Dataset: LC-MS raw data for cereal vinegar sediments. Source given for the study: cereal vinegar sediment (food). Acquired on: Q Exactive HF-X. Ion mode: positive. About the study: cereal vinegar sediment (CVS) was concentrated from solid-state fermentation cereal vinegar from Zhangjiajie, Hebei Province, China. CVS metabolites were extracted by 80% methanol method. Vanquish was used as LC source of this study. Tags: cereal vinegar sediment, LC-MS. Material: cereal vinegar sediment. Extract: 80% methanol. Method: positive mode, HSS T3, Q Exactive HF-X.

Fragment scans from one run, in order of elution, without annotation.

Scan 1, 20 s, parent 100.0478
61.020	19.5
68.050	22.6
72.045	100.0
83.074	52.4

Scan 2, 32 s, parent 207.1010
85.010	100.0
95.086	93.7
155.876	86.4
195.858	84.2

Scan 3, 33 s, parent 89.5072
54.938	2.1
55.935	6.2
56.966	5.5
65.993	30.5
68.994	2.5
70.066	4.2
70.943	5.6
71.930	3.9
71.941	23.5
72.045	4.0
72.082	98.9
72.938	33.3
74.998	28.8
78.000	100.0
87.005	88.2
88.005	3.9

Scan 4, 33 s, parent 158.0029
55.935	4.7
78.998	10.2
97.008	5.5
106.993	100.0
111.969	3.3
112.113	3.3
116.978	2.1
117.935	2.1
125.003	45.8
128.951	11.2
135.946	5.2
158.004	5.1

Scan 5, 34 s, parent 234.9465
72.938	3.5
81.034	2.3
95.086	2.3
105.070	2.9
111.044	2.0
113.964	100.0
131.975	13.4
154.990	2.3
155.975	4.9
179.106	2.5
181.011	2.2
188.144	4.6
193.932	13.4
196.920	2.2
211.934	7.0
216.103	3.0
216.125	7.3
216.160	25.7
216.980	4.4
217.098	2.7
217.126	2.8
217.163	7.9

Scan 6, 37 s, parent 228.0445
69.071	2.3
84.081	3.0
86.097	6.6
95.086	2.1
126.092	3.8
128.951	6.5
130.008	8.0
145.931	2.8
146.962	2.1
148.018	5.5
154.087	3.1
159.024	5.8
163.941	21.5
168.102	2.4
181.951	5.2
182.081	2.1
182.097	11.6
182.118	3.5
186.957	2.9
187.019	21.7
200.129	7.9
201.007	2.8
204.969	2.4
205.029	100.0
210.113	6.8
210.149	2.1
228.047	7.2

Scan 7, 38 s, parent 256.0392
84.960	2.0
171.025	2.7
177.102	2.2
178.106	4.4
182.097	12.1
187.018	13.8
189.035	2.1
196.117	2.1
197.003	3.2
210.093	6.9
214.926	8.0
214.990	2.6
215.014	45.5
228.102	9.9
228.124	2.6
232.934	3.8
233.024	100.0
233.984	2.2
238.128	2.0

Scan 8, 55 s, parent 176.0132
78.998	6.6
97.008	6.6
106.993	100.0
116.977	4.4
125.003	68.6
128.951	11.0
130.009	3.7
135.946	3.9
146.962	2.3
148.019	7.8
148.076	2.1
158.003	80.8
158.962	2.3
166.030	3.6
176.014	16.7

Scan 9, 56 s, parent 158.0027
63.003	2.3
78.998	9.6
97.008	5.0
106.993	100.0
112.076	4.9
112.113	5.4
116.071	3.4
116.977	2.0
125.003	46.6
128.951	4.6
135.946	2.0
140.071	2.6
158.003	4.9

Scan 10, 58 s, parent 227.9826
69.071	3.1
81.071	2.3
84.081	2.2
86.097	12.6
95.086	2.4
105.936	3.0
109.102	2.6
128.951	9.7
130.008	12.3
135.117	3.1
145.930	3.0
148.019	9.3
154.087	3.4
154.159	2.7
159.024	4.7
163.941	20.9
181.952	5.5
182.097	9.0
182.117	2.8
182.155	2.7
186.957	4.2
187.019	22.6
199.182	2.6
200.129	5.7
204.941	3.9
204.970	2.5
205.029	100.0
210.113	5.9

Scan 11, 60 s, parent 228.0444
57.071	3.7
69.071	4.4
83.086	3.1
84.081	3.3
86.098	9.5
95.086	4.6
105.935	4.4
126.091	3.7
128.951	10.8
130.008	16.5
145.930	7.0
148.019	12.4
154.086	5.0
159.023	6.0
163.941	26.4
181.951	8.1
182.081	3.6
182.097	13.6
182.116	3.9
186.957	6.3
187.019	22.6
200.129	7.7
200.919	4.2
204.941	3.8
204.969	4.2
205.029	100.0
210.113	8.2
228.045	8.3

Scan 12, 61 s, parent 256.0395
57.071	2.3
83.086	3.0
84.082	3.5
96.082	3.3
98.097	4.3
100.013	2.5
109.102	2.5
111.081	2.4
163.019	3.0
176.093	3.3
178.106	5.4
182.098	18.2
187.019	8.7
196.117	5.5
197.003	4.5
204.938	2.7
210.092	6.3
210.113	3.3
214.925	14.2
215.014	48.0
228.103	13.3
232.936	7.0
233.025	100.0
238.128	6.0

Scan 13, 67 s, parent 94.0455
53.019	2.2
62.025	75.9
71.030	100.0
80.035	2.6
82.014	6.7

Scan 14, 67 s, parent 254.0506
84.081	3.2
84.961	5.3
88.076	3.5
127.039	5.0
149.010	3.3
167.020	25.1
168.102	4.2
171.015	3.1
183.015	4.6
185.030	70.3
186.032	4.8
189.025	4.3
190.945	3.2
195.014	11.1
195.113	3.2
201.024	8.4
203.041	24.2
208.956	12.6
212.937	7.0
213.025	74.5
213.099	3.2
214.026	5.8
230.903	3.6
231.036	100.0
232.038	7.3
235.974	6.5
236.131	4.2
249.046	3.7

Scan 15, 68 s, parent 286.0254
154.968	6.4
172.979	19.5
190.989	70.3
191.991	6.8
216.951	4.8
217.006	17.4
220.981	7.1
221.898	5.3
221.984	9.4
222.942	7.5
226.990	11.7
235.014	3.8
239.908	11.5
239.970	3.6
240.954	93.6
244.914	12.5
245.000	90.4
246.001	9.8
257.931	4.9
258.930	5.1
258.964	74.8
262.927	8.9
263.011	100.0
264.013	11.1
275.943	4.3
276.974	5.9
281.020	4.5
286.029	4.9

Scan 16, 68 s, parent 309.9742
72.082	2.4
84.081	2.5
129.139	3.7
130.143	2.9
217.127	2.6
218.985	2.7
222.943	7.3
232.999	2.1
235.138	2.9
240.954	100.0
241.955	14.2
246.004	2.1
258.964	82.7
259.965	12.8
268.948	3.8
273.201	2.4
276.975	7.0
286.960	11.0
287.960	2.0
304.970	5.6

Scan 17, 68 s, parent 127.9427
66.020	11.8
68.983	92.0
82.015	100.0
82.066	9.0
86.993	43.9
87.994	2.1
100.025	46.7
100.077	3.7
105.004	9.6
110.009	75.3
118.035	8.0

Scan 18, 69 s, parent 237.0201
84.960	19.3
109.029	3.0
154.968	7.7
172.944	2.0
172.979	29.9
173.980	2.5
186.031	3.6
190.954	3.4
190.989	100.0
191.990	10.0
196.046	6.6
200.938	21.7
213.938	3.8
214.005	9.5
214.027	3.0
214.056	5.2
214.096	2.7
218.949	87.2
218.986	2.4

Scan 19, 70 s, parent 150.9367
66.020	4.3
68.983	20.5
82.015	42.2
86.993	9.8
100.025	14.2
110.009	100.0
128.020	85.7
146.030	2.7

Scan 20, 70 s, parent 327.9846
188.956	4.3
190.954	3.8
208.964	2.0
214.919	8.3
218.983	2.7
222.943	7.4
232.016	2.2
232.929	10.6
240.954	100.0
241.955	16.0
250.938	3.1
258.929	36.9
258.964	85.3
259.931	2.7
259.965	13.4
268.948	15.8
269.950	3.3
276.940	28.0
276.975	7.0
277.941	2.0
282.895	2.2
286.925	2.7
286.959	46.6
287.960	8.4
304.933	5.0
304.970	20.0
305.970	3.1

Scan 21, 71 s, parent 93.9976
53.019	2.6
62.025	91.5
71.030	100.0
80.035	2.6
82.015	8.6

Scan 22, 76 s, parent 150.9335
66.020	4.4
68.983	21.5
82.015	45.2
86.993	9.4
100.025	14.6
110.009	100.0
128.020	82.3
146.030	2.5

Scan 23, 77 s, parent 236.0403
84.960	28.5
109.029	8.1
154.968	2.1
167.019	5.5
172.979	9.2
185.030	14.3
189.957	4.6
190.989	31.0
195.014	7.3
199.942	25.4
200.938	10.6
208.046	2.1
213.024	10.5
213.098	7.2
214.006	2.9
217.952	100.0
218.949	44.5
231.108	2.9

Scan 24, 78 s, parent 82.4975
53.019	2.2
62.025	82.8
71.030	100.0
80.035	2.3

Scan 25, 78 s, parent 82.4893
53.019	2.7
62.025	86.5
71.030	100.0
80.035	2.8

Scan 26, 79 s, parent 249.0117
72.082	2.2
84.960	2.2
129.004	2.8
138.964	2.1
143.019	2.0
147.014	2.2
156.975	6.4
159.014	2.1
161.980	4.8
166.959	22.3
179.991	30.4
184.970	100.0
185.030	4.4
185.971	4.1
189.025	2.1
198.002	5.4
202.981	45.1
203.040	5.2
203.932	6.4
207.987	3.1
208.046	3.2
213.916	3.7
220.982	3.9
221.943	5.6
226.056	7.0
231.035	4.9
231.927	29.6

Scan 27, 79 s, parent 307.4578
84.960	26.5
198.924	12.7
220.884	10.0
238.895	16.7
240.927	11.6
241.959	9.6
242.916	60.5
242.952	27.1
243.916	13.0
244.940	14.3
249.932	31.1
250.932	10.6
255.901	8.5
256.905	23.8
258.938	100.0
259.937	33.6
260.926	42.9
260.963	22.8
261.924	10.1
263.928	13.0
267.943	60.8
268.942	18.9
270.948	16.0
272.935	45.8
273.935	10.8
281.941	11.8
282.937	8.2
288.957	10.6

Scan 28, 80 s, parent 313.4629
84.960	88.0
216.952	36.8
243.909	29.7
243.953	31.2
244.920	17.2
244.952	17.2
252.914	29.7
253.946	26.3
254.943	29.4
255.936	34.9
257.906	33.8
258.937	18.5
261.918	21.6
261.964	20.4
264.943	58.3
266.912	41.1
269.909	16.5
270.955	16.3
271.957	100.0
272.916	15.2
272.953	80.3
275.914	44.4
278.914	23.4
284.986	29.1
285.986	27.9
290.929	16.3
294.891	17.6
295.124	26.0

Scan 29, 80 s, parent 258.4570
84.960	15.6
188.956	3.1
198.940	26.7
199.942	3.8
216.951	100.0
217.953	14.4
222.917	5.5
223.934	3.2
232.942	5.0
234.962	38.2
235.963	5.7
240.928	19.3
240.954	3.4

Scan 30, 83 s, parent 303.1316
112.896	3.8
114.894	5.4
122.925	8.7
142.123	2.0
166.951	2.5
172.058	2.5
180.905	4.8
182.903	14.2
187.144	2.5
196.878	14.2
198.877	6.9
213.124	2.8
216.123	3.6
218.861	72.3
234.835	100.0
236.871	15.8
252.845	6.8

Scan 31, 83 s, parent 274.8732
72.082	5.9
122.925	100.0
142.087	2.4
190.098	3.4
204.098	10.3
214.851	2.9
238.120	6.8
256.118	3.0
257.161	9.9
258.145	2.4

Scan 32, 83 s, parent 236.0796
133.017	4.6
149.012	100.0
162.043	12.7
176.059	15.2
177.067	24.9
192.090	7.6
218.860	9.8
236.081	49.4

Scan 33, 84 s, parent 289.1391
112.896	1.1
128.071	0.7
139.087	0.6
170.106	0.8
174.087	0.7
186.913	0.7
198.101	1.4
199.108	17.6
200.114	0.6
202.886	0.6
204.885	0.5
211.108	0.9
212.852	15.1
214.851	10.6
215.965	0.9
220.859	4.3
229.119	9.5
231.939	2.0
238.870	0.8
253.119	1.4
271.134	1.2
289.140	100.0

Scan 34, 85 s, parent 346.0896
180.904	11.3
183.960	8.2
196.878	4.3
202.069	3.0
202.886	3.6
212.852	100.0
214.850	5.5
218.861	5.7
226.070	2.0
227.079	2.9
234.834	4.0
328.100	4.6

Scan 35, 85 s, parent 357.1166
112.896	4.0
176.894	4.7
178.009	2.6
180.904	22.0
193.984	14.9
194.985	7.0
195.981	5.4
196.049	5.7
196.878	30.9
198.876	37.8
212.852	96.7
213.076	4.8
214.851	100.0
218.860	15.2
220.859	30.6
234.837	4.8
236.833	17.6
236.872	3.5
237.158	5.6
238.832	4.2
238.869	8.8
267.009	3.6
272.979	3.4
338.781	86.1
338.881	2.4
339.108	7.2
340.090	4.7
357.119	43.5

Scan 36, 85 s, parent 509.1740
112.896	3.0
174.897	6.7
180.904	3.4
196.878	30.4
198.876	3.2
209.957	4.8
212.852	40.4
214.851	26.0
227.080	3.0
269.089	3.5
298.826	4.3
314.801	8.5
316.800	2.7
320.807	3.5
321.059	2.8
336.782	5.1
347.122	24.2
352.756	7.0
354.755	23.1
359.121	4.8
371.124	4.9
373.016	6.5
373.879	11.4
376.774	6.0
389.133	86.5
473.153	16.3
491.164	11.1
509.174	100.0

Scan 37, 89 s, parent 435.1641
90.056	3.9
104.108	11.4
184.064	100.0
216.087	2.2
234.098	12.0
336.984	2.2

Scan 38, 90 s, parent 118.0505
58.066	67.7
59.074	100.0

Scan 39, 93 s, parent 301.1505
70.066	17.4
84.081	5.8
97.029	5.0
104.108	17.6
105.055	6.3
114.055	4.9
116.071	18.1
118.087	39.0
123.066	6.3
168.078	11.3
180.102	5.5
180.976	6.8
186.059	7.3
186.088	25.1
198.986	15.0
220.109	8.1
237.087	5.8
238.119	12.5
241.131	21.5
256.130	21.3
265.130	15.9
271.141	8.4
283.094	5.2
283.140	20.1
284.077	7.7
284.121	5.5
285.109	4.5
301.148	100.0

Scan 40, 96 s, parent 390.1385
69.034	2.3
84.081	2.5
85.029	3.8
86.097	2.3
96.045	2.3
97.029	2.9
104.108	100.0
116.071	2.8
127.039	2.6
142.087	2.4
184.074	10.8
204.099	3.5
228.086	4.8
228.980	3.1
258.111	85.0
276.120	4.3
284.077	6.3
300.156	4.7
302.088	6.4
318.131	3.4
324.193	2.4
344.144	4.4
354.119	3.7
358.124	3.5
372.087	2.2
372.132	12.3
372.185	3.4
390.144	67.2

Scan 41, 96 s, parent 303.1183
81.034	10.9
98.985	15.0
109.029	20.0
127.039	13.9
129.103	10.7
141.066	11.3
154.050	11.5
160.061	8.1
166.050	9.2
168.066	12.2
174.055	8.4
192.066	7.7
204.066	9.0
207.077	15.1
208.061	10.8
214.072	6.9
220.061	11.2
225.087	15.7
232.061	24.7
243.027	15.8
249.087	7.2
250.071	27.0
255.097	6.7
267.098	10.2
268.082	34.9
285.109	24.9
286.093	79.2
303.117	100.0

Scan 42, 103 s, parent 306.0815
97.029	3.1
144.066	6.7
156.066	3.4
168.066	3.0
186.076	4.6
192.085	3.8
210.095	2.9
212.056	2.2
227.103	2.8
228.107	8.8
234.097	4.2
242.102	4.4
252.110	2.5
260.076	2.9
260.112	10.1
270.095	14.4
288.108	100.0
289.112	3.2

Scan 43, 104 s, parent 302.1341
69.034	3.6
70.066	39.1
81.034	3.6
85.029	14.0
97.029	8.6
122.024	5.4
126.056	4.9
127.039	8.1
128.071	46.8
138.092	3.4
140.035	100.0
140.081	3.4
141.103	4.5
144.066	4.0
154.050	4.2
159.077	9.1
169.098	3.5
187.073	5.2
205.082	4.5
214.072	5.9
227.103	4.0
256.130	12.0
257.112	3.6
267.098	4.1
284.075	13.1
284.113	16.8
284.149	6.8
285.110	5.0

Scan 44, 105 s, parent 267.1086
70.066	5.3
81.034	8.6
84.045	5.5
84.081	16.7
95.061	10.8
96.045	10.2
97.029	6.1
110.072	51.5
112.076	16.3
126.092	9.3
136.062	12.1
156.077	49.6
164.107	9.2
165.066	5.0
166.062	13.5
176.083	16.8
192.078	8.5
193.109	22.8
204.077	6.4
208.061	5.3
208.097	5.6
221.076	9.8
221.104	100.0
221.128	6.0
222.078	8.8
223.145	8.3
239.114	5.3
249.098	83.0

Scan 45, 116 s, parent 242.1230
73.029	2.2
81.034	2.1
93.055	2.8
97.029	2.6
114.055	11.5
121.065	4.7
134.097	3.1
144.066	4.7
152.071	4.1
162.092	48.0
180.102	100.0
181.106	3.1
196.097	2.5
224.092	8.1

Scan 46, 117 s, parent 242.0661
57.034	2.0
73.029	2.6
81.034	2.5
93.055	3.9
97.029	2.8
114.055	11.1
115.039	2.3
121.065	4.8
134.097	3.1
144.066	4.4
152.071	4.0
162.092	46.0
178.087	2.2
180.102	100.0
181.106	3.5
196.096	2.1
224.092	8.5

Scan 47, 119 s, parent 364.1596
70.066	7.9
97.029	9.7
102.055	14.7
111.044	8.4
118.087	9.3
130.050	12.2
132.066	7.0
142.050	8.7
148.061	10.9
166.051	7.1
171.077	6.9
184.061	8.1
189.088	19.4
202.108	14.2
214.108	15.7
217.082	13.5
232.119	15.7
238.072	7.3
266.103	12.9
284.114	13.3
286.093	10.6
300.109	28.3
328.102	11.0
328.140	24.5
346.113	15.6
346.152	100.0
347.095	14.9
364.164	94.0

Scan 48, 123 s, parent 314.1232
90.055	2.1
97.029	2.5
143.032	3.5
152.032	8.8
152.057	3.3
153.041	4.9
185.043	4.3
194.043	8.9
224.053	13.1
234.075	2.4
270.094	2.3
278.064	6.6
296.075	100.0
296.110	3.6
297.077	5.4
314.125	59.1

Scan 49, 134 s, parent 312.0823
72.082	12.8
73.029	1.7
81.034	2.3
85.029	2.8
90.055	1.9
97.029	5.1
110.072	10.3
115.039	1.9
118.087	24.3
127.039	2.5
133.050	6.2
152.082	1.9
156.077	5.0
168.065	2.3
204.076	2.9
230.057	3.4
232.072	4.5
248.067	4.1
250.083	6.0
252.060	2.7
266.078	83.6
266.107	2.2
267.080	4.7
276.061	8.2
276.106	2.0
294.071	17.4
294.115	3.9
312.082	100.0

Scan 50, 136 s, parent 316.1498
70.066	12.6
84.081	20.4
97.029	8.0
102.055	8.3
105.038	24.6
129.103	15.2
130.087	7.7
141.067	4.2
141.103	14.1
142.051	5.3
142.087	21.6
154.050	6.2
184.061	87.5
187.108	13.1
205.119	8.1
224.141	4.3
227.103	4.6
252.135	20.0
253.119	4.3
253.155	27.3
270.145	69.4
280.124	8.1
281.114	7.0
284.077	10.5
298.093	13.9
298.132	24.2
299.124	17.6
316.147	100.0

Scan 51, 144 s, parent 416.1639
70.066	18.5
81.034	3.0
85.029	2.2
97.029	2.5
116.071	4.2
129.103	2.7
174.088	4.0
175.091	2.5
204.099	2.5
213.088	8.9
238.120	2.9
240.087	6.5
254.106	2.8
256.131	2.4
266.115	2.9
274.141	3.5
284.126	31.2
289.148	2.8
290.157	4.3
319.158	2.4
330.132	3.5
334.141	8.1
352.151	100.0
353.154	2.9
368.150	2.6
380.144	2.7
398.161	22.1
399.158	2.7
